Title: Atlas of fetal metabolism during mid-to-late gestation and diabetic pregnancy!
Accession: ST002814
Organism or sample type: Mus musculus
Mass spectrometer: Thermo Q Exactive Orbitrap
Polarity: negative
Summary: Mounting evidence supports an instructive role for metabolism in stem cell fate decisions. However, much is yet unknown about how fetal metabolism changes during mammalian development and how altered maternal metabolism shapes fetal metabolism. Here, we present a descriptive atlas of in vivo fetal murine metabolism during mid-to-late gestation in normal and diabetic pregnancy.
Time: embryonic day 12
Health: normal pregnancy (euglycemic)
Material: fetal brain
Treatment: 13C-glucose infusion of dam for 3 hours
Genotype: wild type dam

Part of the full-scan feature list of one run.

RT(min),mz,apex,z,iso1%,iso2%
4.13,133.030,2.0e4,-,-,-
4.13,85.003,2.0e4,-,-,-
4.13,223.107,1.6e4,-,-,-
4.13,124.039,1.6e4,-,-,-
4.13,192.101,1.3e4,-,-,-
4.13,206.011,1.3e4,-,-,-
4.18,288.984,1.1e5,-,-,-
4.18,125.023,1.1e5,-,-,-
4.18,223.038,7.9e4,-,-,-
4.18,122.966,7.2e4,-,-,-
4.18,233.082,6.1e4,-,-,-
4.18,215.046,4.1e4,-,-,-
4.18,110.023,3.5e4,-,-,-
4.18,355.096,3.3e4,-,-,-
4.18,93.016,3.0e4,-,-,-
4.18,166.956,2.9e4,-,-,-
4.18,250.143,2.2e4,-,-,-
4.18,410.155,2.1e4,-,-,-
4.18,224.090,2.0e4,-,-,-
4.18,169.060,1.3e4,-,-,-
4.24,89.028,1.9e5,1,12,-
4.24,217.034,1.7e5,1,16,16
4.24,206.045,1.4e5,-,-,-
4.24,172.956,7.9e4,-,-,-
4.24,243.061,7.4e4,-,-,-
4.24,92.045,7.1e4,-,-,-
4.24,92.040,6.1e4,-,-,-
4.24,219.076,5.1e4,-,-,-
4.24,188.938,4.2e4,-,-,-
4.24,270.974,4.1e4,-,-,-
4.24,239.039,3.3e4,-,-,-
4.24,330.129,2.9e4,-,-,-
4.24,162.021,2.9e4,-,-,-
4.24,413.165,2.5e4,-,-,-
4.24,154.024,2.4e4,-,-,-
4.24,279.037,2.3e4,-,-,-
4.24,258.920,2.2e4,-,-,-
4.24,793.538,1.8e4,-,-,-
4.29,92.042,1.9e5,-,-,-
4.29,92.057,1.2e5,-,-,-
4.29,92.010,8.3e4,-,-,-
4.29,174.075,5.3e4,-,-,-
4.29,182.929,3.8e4,-,-,-
4.29,148.060,3.6e4,-,-,-
4.29,157.011,3.4e4,-,-,-
4.29,235.038,2.9e4,-,-,-
4.29,229.092,2.2e4,-,-,-
4.29,192.996,2.2e4,-,-,-
4.29,138.940,2.0e4,-,-,-
4.29,304.102,1.9e4,-,-,-
4.29,175.060,1.8e4,-,-,-
4.29,170.044,1.4e4,-,-,-
4.29,229.070,1.4e4,-,-,-
4.29,415.181,1.4e4,-,-,-
4.35,226.082,1.3e5,-,-,-
4.35,92.024,1.2e5,-,-,-
4.35,145.012,5.4e4,-,-,-
4.35,149.054,5.3e4,-,-,-
4.35,92.045,5.0e4,-,-,-
4.35,122.071,4.5e4,-,-,-
4.35,174.039,4.1e4,-,-,-
4.35,181.016,2.6e4,-,-,-
4.35,89.041,2.6e4,-,-,-
4.35,80.010,2.0e4,-,-,-
4.35,141.018,1.5e4,-,-,-
4.40,130.040,1.5e5,-,-,-
4.40,92.036,1.1e5,-,-,-
4.40,396.069,8.4e4,-,-,-
4.40,298.022,8.4e4,-,-,-
4.40,166.060,5.7e4,-,-,-
4.40,398.085,4.9e4,-,-,-
4.40,118.049,4.8e4,-,-,-
4.40,130.080,4.2e4,-,-,-
4.40,197.020,3.6e4,-,-,-
4.40,324.164,3.6e4,-,-,-
4.40,130.125,3.5e4,-,-,-
4.40,291.088,3.2e4,-,-,-
4.40,153.000,3.2e4,-,-,-
4.40,159.028,2.7e4,-,-,-
4.40,110.034,2.6e4,-,-,-
4.40,184.071,2.2e4,-,-,-
4.40,182.976,2.2e4,-,-,-
4.40,361.148,2.1e4,-,-,-
4.40,363.176,2.1e4,-,-,-
4.40,117.037,1.7e4,-,-,-
4.45,89.017,1.7e5,-,-,-
4.45,89.029,1.5e5,-,-,-
4.45,173.982,4.7e4,-,-,-
4.45,196.071,4.5e4,-,-,-
4.45,149.044,3.6e4,-,-,-
4.45,151.980,3.5e4,-,-,-
4.45,363.088,3.4e4,-,-,-
4.45,142.085,3.3e4,-,-,-
4.45,144.044,2.8e4,-,-,-
4.45,322.112,2.8e4,-,-,-
4.45,131.083,2.8e4,-,-,-
4.45,339.121,2.5e4,-,-,-
4.45,236.076,2.1e4,-,-,-
4.45,256.058,1.9e4,-,-,-
4.45,141.090,1.7e4,-,-,-
4.45,149.059,1.2e4,-,-,-
4.51,306.056,1.3e5,-,-,-
4.51,270.100,1.1e5,1,17,26
4.51,220.091,1.0e5,-,-,-
4.51,308.072,9.6e4,-,-,-
4.51,142.994,3.0e4,-,-,-
4.51,551.204,2.7e4,-,-,-
4.51,182.945,2.6e4,-,-,-
4.51,184.951,2.3e4,-,-,-
4.51,130.106,1.5e4,-,-,-
4.51,248.056,1.5e4,-,-,-
4.56,273.075,1.1e5,-,-,-
4.56,348.089,8.9e4,1,15,23
4.56,280.077,6.6e4,-,-,-
4.56,236.978,5.8e4,-,-,-
4.56,213.011,4.6e4,-,-,-
4.56,300.119,4.0e4,-,-,-
4.56,130.090,3.1e4,-,-,-
4.56,251.030,2.7e4,-,-,-
4.56,256.066,2.6e4,-,-,-
4.56,101.979,2.4e4,-,-,-
4.56,467.222,2.3e4,-,-,-
4.56,123.987,2.2e4,-,-,-
4.56,256.092,2.2e4,-,-,-
4.56,231.097,2.1e4,-,-,-
4.56,447.207,1.4e4,-,-,-
4.62,176.055,1.2e5,1,20,-
4.62,152.008,1.1e5,-,-,-
4.62,236.003,7.1e4,-,-,-
4.62,131.044,3.6e4,-,-,-
4.62,444.196,3.0e4,-,-,-
4.62,286.089,2.6e4,-,-,-
4.62,185.091,2.3e4,-,-,-
4.62,220.027,1.7e4,-,-,-
4.62,94.991,1.5e4,-,-,-
4.62,193.049,1.3e4,-,-,-
4.67,201.112,5.9e4,-,-,-
4.67,184.096,5.8e4,-,-,-
4.67,179.065,4.0e4,-,-,-
4.67,130.101,3.9e4,-,-,-
4.67,250.067,2.9e4,-,-,-
4.67,150.015,2.9e4,-,-,-
4.67,182.979,2.3e4,-,-,-
4.67,310.095,2.1e4,-,-,-
4.67,107.049,1.2e4,-,-,-
4.72,156.011,2.0e5,-,-,-
4.72,157.015,1.0e5,-,-,-
4.72,144.974,8.4e4,-,-,-
4.72,220.117,5.2e4,-,-,-
4.72,136.006,4.8e4,-,-,-
4.72,131.008,3.6e4,-,-,-
4.72,166.060,3.4e4,-,-,-
4.72,229.006,3.1e4,-,-,-
4.72,584.300,2.8e4,-,-,-
4.72,586.307,1.7e4,-,-,-
4.72,128.029,1.5e4,-,-,-
4.72,189.086,1.3e4,-,-,-
4.72,128.049,1.3e4,-,-,-
4.77,390.132,1.7e5,1,18,-
4.77,112.022,8.3e4,-,-,-
4.77,253.049,6.7e4,-,-,-
4.77,127.050,3.6e4,-,-,-
4.77,158.018,3.3e4,-,-,-
4.77,112.013,3.3e4,-,-,-
4.77,113.025,2.5e4,-,-,-
4.77,233.020,2.3e4,-,-,-
4.77,198.053,2.0e4,-,-,-
4.77,159.076,1.7e4,-,-,-
4.77,162.076,1.7e4,-,-,-
4.77,178.053,1.6e4,-,-,-
4.77,230.985,1.3e4,-,-,-
4.77,138.986,1.1e4,-,-,-
4.77,125.898,1.1e4,-,-,-
4.83,195.043,9.1e4,-,-,-
4.83,342.121,7.1e4,-,-,-
4.83,100.039,5.0e4,-,-,-
4.83,231.022,4.5e4,-,-,-
4.83,265.121,4.2e4,-,-,-
4.83,296.072,3.2e4,-,-,-
4.83,209.040,2.9e4,-,-,-
4.83,148.022,2.8e4,-,-,-
4.83,381.186,2.6e4,-,-,-
4.83,289.066,2.5e4,-,-,-
4.83,215.102,2.4e4,-,-,-
4.83,211.107,2.3e4,-,-,-
4.83,232.025,2.2e4,-,-,-
4.83,144.023,2.1e4,-,-,-
4.83,319.075,1.8e4,-,-,-
4.83,268.058,1.7e4,-,-,-
4.83,245.113,1.7e4,-,-,-
4.83,317.099,1.6e4,-,-,-
4.83,178.062,1.6e4,-,-,-
4.83,201.086,1.3e4,-,-,-
4.89,74.023,1.7e5,-,-,-
4.89,150.038,1.3e5,-,-,-
4.89,82.028,8.4e4,-,-,-
4.89,95.023,6.8e4,-,-,-
4.89,283.132,6.5e4,-,-,-
4.89,291.082,6.4e4,-,-,-
4.89,244.030,5.3e4,-,-,-
